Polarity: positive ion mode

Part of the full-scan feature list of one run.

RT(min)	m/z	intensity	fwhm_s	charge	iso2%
11.36	241.885	2.2e1	7	-	-
11.44	101.965	4.3e1	159	-	-
11.44	139.986	4.2e1	9	-	-
11.44	182.961	2.8e1	29	-	-
11.49	186.980	2.5e1	6	-	-
11.56	184.983	5.9e1	12	-	-
11.66	182.963	2.8e1	19	-	-
11.68	158.962	3.2e1	7	-	-
11.68	241.885	2.3e1	9	-	-
11.72	133.975	4.3e1	56	-	-
11.77	145.955	5.6e1	74	-	-
11.78	243.881	3.1e1	7	-	-
11.87	111.018	1.5e2	4	-	-
11.87	112.016	7.2e1	16	-	-
11.87	101.507	5.2e1	117	-	-
11.87	158.962	3.4e1	54	-	-
11.87	137.967	2.3e1	6	-	-
11.90	528.403	2.6e1	9	1	-
11.92	184.986	6.6e1	53	-	-
11.97	141.960	4.5e1	54	-	-
11.97	484.384	2.6e1	15	-	-
12.00	100.508	2.6e2	551	-	-
12.00	140.996	5.0e1	18	-	-
12.00	101.009	4.1e1	118	-	-
12.06	182.964	3.0e1	32	-	-
12.11	139.988	3.7e1	49	-	-
12.14	140.991	5.8e1	20	-	-
12.16	182.960	2.6e1	31	-	-
12.17	141.963	4.4e1	5	-	-
12.21	243.886	4.2e1	15	-	-
12.21	186.980	3.0e1	14	-	-
12.24	138.982	6.1e1	10	-	-
12.24	140.995	3.7e1	11	-	-
12.26	117.961	6.8e1	81	-	-
12.34	138.978	5.7e1	49	-	-
12.38	111.017	1.8e2	6	-	-
12.38	112.016	7.2e1	4	-	-
12.41	243.883	3.3e1	11	-	-
12.43	186.980	3.1e1	16	-	-
12.45	140.988	6.0e1	10	-	-
12.46	241.888	2.5e1	10	-	-
12.48	371.098	8.7e1	8	1	-
12.51	149.024	4.6e1	13	-	-
12.53	149.021	5.0e1	9	-	-
12.53	205.086	3.1e1	6	-	-
12.57	182.963	2.7e1	7	-	-
12.62	133.974	3.1e1	47	-	-
12.65	101.071	2.6e1	37	-	-
12.68	140.994	5.0e1	9	-	-
12.70	291.887	2.2e1	6	-	-
12.75	112.016	6.7e1	12	-	-
12.75	111.520	2.2e1	10	-	-
12.77	145.954	5.2e1	24	-	-
12.84	186.982	2.5e1	7	-	-
12.89	100.012	6.3e1	487	-	-
12.96	111.018	1.7e2	6	-	-
12.97	186.975	2.7e1	8	-	-
13.01	184.985	5.6e1	61	-	-
13.09	141.958	3.6e1	14	-	-
13.13	640.294	2.4e1	6	-	-
13.16	142.993	2.3e1	16	-	-
13.23	138.979	5.4e1	80	-	-
13.23	101.966	3.2e1	94	-	-
13.23	186.979	3.0e1	16	-	-
13.25	101.071	3.2e1	49	-	-
13.33	143.960	1.1e2	77	-	-
13.33	182.962	4.4e1	124	-	-
13.33	139.988	3.5e1	86	-	-
13.35	186.982	3.3e1	14	-	-
13.40	184.988	4.7e1	16	-	-
13.43	112.016	6.6e1	5	-	-
13.45	101.968	3.0e1	7	-	-
13.47	639.280	9.4e1	8	1	13
13.47	117.961	4.6e1	41	-	-
13.47	138.977	4.5e1	12	-	-
13.57	184.986	4.7e1	36	-	-
13.59	702.543	2.7e1	13	-	-
13.60	140.996	3.2e1	11	-	-
13.64	111.018	1.4e2	8	-	-
13.64	112.017	7.3e1	5	-	-
13.67	141.957	2.6e1	15	-	-
13.74	243.888	5.2e1	13	-	-
13.77	746.556	4.9e1	19	-	-
13.79	702.533	6.4e1	24	1	-
13.79	139.985	2.3e1	20	-	-
13.81	133.975	3.5e1	41	-	-
13.81	655.281	2.4e1	19	-	-
13.84	140.992	4.3e1	19	-	-
13.86	659.524	2.6e1	9	-	-
13.86	241.885	2.3e1	14	-	-
13.89	615.480	2.5e1	12	-	-
13.94	614.483	6.8e1	19	-	-
13.96	570.454	6.7e1	18	-	-
14.01	371.099	7.1e1	6	-	-
14.01	223.063	3.8e1	8	-	-
14.01	482.407	3.7e1	15	-	-
14.03	445.119	2.0e2	6	1	35
14.03	463.130	7.5e1	7	-	-
14.03	297.085	6.2e1	5	-	-
14.03	526.428	6.0e1	11	-	-
